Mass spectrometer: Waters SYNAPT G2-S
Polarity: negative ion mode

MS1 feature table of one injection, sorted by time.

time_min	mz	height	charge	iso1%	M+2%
3.88	344.118	3.1e2	-	-	-
3.88	309.135	1.4e2	-	-	-
3.90	186.113	1.2e3	-	-	-
3.90	447.131	1.2e3	-	-	-
3.90	801.300	5.6e2	-	-	-
3.90	567.116	5.1e2	-	-	-
3.90	287.149	2.2e2	-	-	-
3.90	359.170	1.7e2	-	-	-
3.91	193.035	1.0e3	-	-	-
3.91	250.988	3.3e2	-	-	-
3.91	374.089	3.3e2	-	-	-
3.91	241.145	2.9e2	-	-	-
3.91	324.144	2.3e2	-	-	-
3.93	285.182	9.0e2	-	-	-
3.93	197.081	4.2e2	-	-	-
3.93	337.997	2.5e2	-	-	-
3.93	403.104	2.2e2	-	-	-
3.93	359.133	1.9e2	-	-	-
3.93	274.010	1.4e2	-	-	-
3.93	443.192	1.1e2	-	-	-
3.95	447.090	3.0e2	-	-	-
3.95	191.074	2.9e2	-	-	-
3.95	286.038	1.9e2	-	-	-
3.96	380.175	8.7e2	-	-	-
3.96	251.128	8.3e2	-	-	-
3.96	591.174	6.9e2	-	-	-
3.96	459.089	2.0e2	-	-	-
3.96	329.063	1.2e2	-	-	-
3.98	505.098	1.1e3	1	14	-
3.98	282.135	1.0e3	-	-	-
3.98	349.187	4.5e2	-	-	-
3.98	307.133	2.4e2	-	-	-
3.98	247.157	2.3e2	-	-	-
3.98	202.933	1.6e2	-	-	-
3.98	435.225	1.3e2	-	-	-
4.00	297.098	1.1e3	-	-	-
4.00	347.172	6.0e2	-	-	-
4.00	402.995	3.6e2	-	-	-
4.00	270.134	2.1e2	-	-	-
4.00	391.198	1.7e2	-	-	-
4.02	256.155	1.7e3	-	-	-
4.02	417.213	2.4e2	-	-	-
4.02	270.066	1.8e2	-	-	-
4.03	185.118	1.2e3	-	-	-
4.03	167.071	8.9e2	-	-	-
4.03	351.018	4.8e2	-	-	-
4.03	208.098	4.8e2	-	-	-
4.03	323.015	3.1e2	-	-	-
4.03	287.187	1.9e2	-	-	-
4.03	160.040	1.4e2	-	-	-
4.03	173.081	1.3e2	-	-	-
4.06	447.130	1.4e3	-	-	-
4.06	271.050	1.2e3	-	-	-
4.06	169.087	1.2e3	-	-	-
4.06	225.054	7.9e2	-	-	-
4.06	373.147	3.7e2	-	-	-
4.06	143.107	3.6e2	-	-	-
4.06	435.130	3.6e2	-	-	-
4.06	277.067	3.4e2	-	-	-
4.06	307.047	3.1e2	-	-	-
4.06	427.196	3.0e2	-	-	-
4.06	381.178	2.7e2	-	-	-
4.06	191.019	2.7e2	-	-	-
4.06	295.127	2.0e2	-	-	-
4.06	631.184	1.7e2	-	-	-
4.06	357.994	1.2e2	-	-	-
4.06	200.985	1.0e2	-	-	-
4.08	265.003	1.0e3	-	-	-
4.08	269.046	6.5e2	-	-	-
4.08	218.084	5.9e2	-	-	-
4.08	116.928	4.3e2	-	-	-
4.08	255.160	4.3e2	-	-	-
4.08	431.188	3.6e2	-	-	-
4.08	346.133	3.4e2	-	-	-
4.08	305.112	3.2e2	-	-	-
4.08	189.003	3.1e2	-	-	-
4.08	626.143	3.0e2	-	-	-
4.08	428.136	3.0e2	-	-	-
4.08	123.081	2.9e2	-	-	-
4.08	647.127	2.6e2	-	-	-
4.08	252.034	2.3e2	-	-	-
4.08	337.037	1.3e2	-	-	-
4.08	259.994	1.0e2	-	-	-
4.10	242.140	1.2e3	-	-	-
4.10	379.079	6.4e2	-	-	-
4.10	321.155	5.8e2	-	-	-
4.10	271.116	4.0e2	-	-	-
4.10	320.937	3.2e2	-	-	-
4.10	319.138	3.1e2	-	-	-
4.10	287.023	2.6e2	-	-	-
4.10	186.121	1.9e2	-	-	-
4.10	517.093	1.8e2	-	-	-
4.10	172.076	1.6e2	-	-	-
4.10	280.974	1.4e2	-	-	-
4.10	475.164	1.3e2	-	-	-
4.11	165.092	1.5e3	-	-	-
4.11	471.083	1.0e3	-	-	-
4.11	401.182	7.8e2	-	-	-
4.11	431.097	7.0e2	-	-	-
4.11	582.163	6.3e2	-	-	-
4.11	164.083	6.1e2	-	-	-
4.11	441.048	6.0e2	-	-	-
4.11	560.181	5.4e2	-	-	-
4.11	323.114	3.9e2	-	-	-
4.11	507.152	3.2e2	-	-	-
4.11	477.102	3.2e2	-	-	-
4.11	103.003	2.8e2	-	-	-
4.11	242.995	2.7e2	-	-	-
4.11	214.109	2.5e2	-	-	-
4.11	149.060	2.5e2	-	-	-
4.11	425.179	2.2e2	-	-	-
4.11	252.032	2.2e2	-	-	-
4.11	213.114	1.9e2	-	-	-
4.11	415.200	1.7e2	-	-	-
4.11	178.051	1.5e2	-	-	-
4.11	462.114	8.2e1	-	-	-
4.13	625.141	9.3e2	-	-	-
4.13	311.114	4.4e2	-	-	-
4.13	243.123	3.7e2	-	-	-
4.13	259.156	2.4e2	-	-	-
4.13	429.213	2.2e2	-	-	-
4.13	253.144	1.1e2	-	-	-
4.15	184.097	1.3e3	-	-	-
4.15	418.208	7.9e2	-	-	-
4.15	228.124	3.2e2	-	-	-
4.15	246.991	2.2e2	-	-	-
4.16	389.145	5.9e2	-	-	-
4.16	383.171	4.3e2	-	-	-
4.16	193.035	1.9e2	-	-	-
4.18	266.103	9.7e2	-	-	-
4.18	297.097	5.6e2	-	-	-
4.18	196.098	5.0e2	-	-	-
4.18	305.124	3.9e2	-	-	-
4.18	348.151	2.9e2	-	-	-
4.18	193.991	2.3e2	-	-	-
4.18	627.140	1.8e2	-	-	-
4.18	112.985	1.3e2	-	-	-
4.18	124.052	1.2e2	-	-	-
4.18	411.167	1.2e2	-	-	-
4.20	139.076	7.0e2	-	-	-
4.20	331.116	6.3e2	-	-	-
4.20	647.123	2.4e2	-	-	-
4.20	267.124	1.8e2	-	-	-
4.20	295.131	1.2e2	-	-	-
4.22	511.123	5.8e2	-	-	-
4.22	201.113	4.6e2	-	-	-
4.22	320.935	2.4e2	-	-	-
4.22	313.166	1.6e2	-	-	-
4.22	254.916	1.1e2	-	-	-
4.24	214.108	1.5e3	-	-	-
4.24	173.082	7.1e2	-	-	-
4.24	188.009	6.1e2	-	-	-
4.24	206.028	4.6e2	-	-	-
4.24	189.003	4.3e2	-	-	-
4.24	129.091	3.6e2	-	-	-
4.24	377.182	3.3e2	-	-	-
4.24	491.146	1.8e2	-	-	-
4.24	304.913	1.8e2	-	-	-
4.24	395.028	1.5e2	-	-	-
4.24	449.203	1.0e2	-	-	-
4.26	361.186	1.8e3	1	27	-
4.26	371.171	7.0e2	-	-	-
4.26	251.128	4.6e2	-	-	-
4.26	428.193	2.1e2	-	-	-
4.26	152.917	2.0e2	-	-	-
4.26	516.100	2.0e2	-	-	-
4.26	429.208	1.8e2	-	-	-
4.28	262.070	5.3e2	-	-	-
4.28	278.882	1.3e2	-	-	-
4.30	184.098	9.9e2	-	-	-
4.30	271.064	3.6e2	-	-	-
4.30	399.165	2.4e2	-	-	-
4.30	631.179	1.9e2	-	-	-
4.31	268.155	5.0e2	-	-	-
4.31	389.144	2.8e2	-	-	-
4.31	171.102	2.2e2	-	-	-
4.31	537.071	1.7e2	-	-	-
4.31	491.201	1.4e2	-	-	-
4.31	229.019	9.8e1	-	-	-
4.33	505.135	1.4e3	-	-	-
4.33	771.379	1.3e3	-	-	-
4.33	254.139	1.0e3	-	-	-
4.33	361.150	9.0e2	-	-	-
4.33	515.143	8.4e2	-	-	-
4.33	793.363	8.3e2	-	-	-
4.33	107.050	6.3e2	-	-	-
4.33	469.143	5.0e2	-	-	-
4.33	219.062	3.6e2	-	-	-
4.33	359.171	3.5e2	-	-	-
4.33	583.129	3.2e2	-	-	-
4.33	485.107	3.1e2	-	-	-
4.33	443.145	2.9e2	-	-	-
4.33	295.154	2.1e2	-	-	-
4.33	463.202	1.5e2	-	-	-
4.33	322.128	1.1e2	-	-	-
4.35	387.166	7.6e2	-	-	-
4.35	153.091	3.4e2	-	-	-
4.35	469.151	2.8e2	-	-	-
4.35	483.151	2.6e2	-	-	-
4.35	248.899	2.4e2	-	-	-
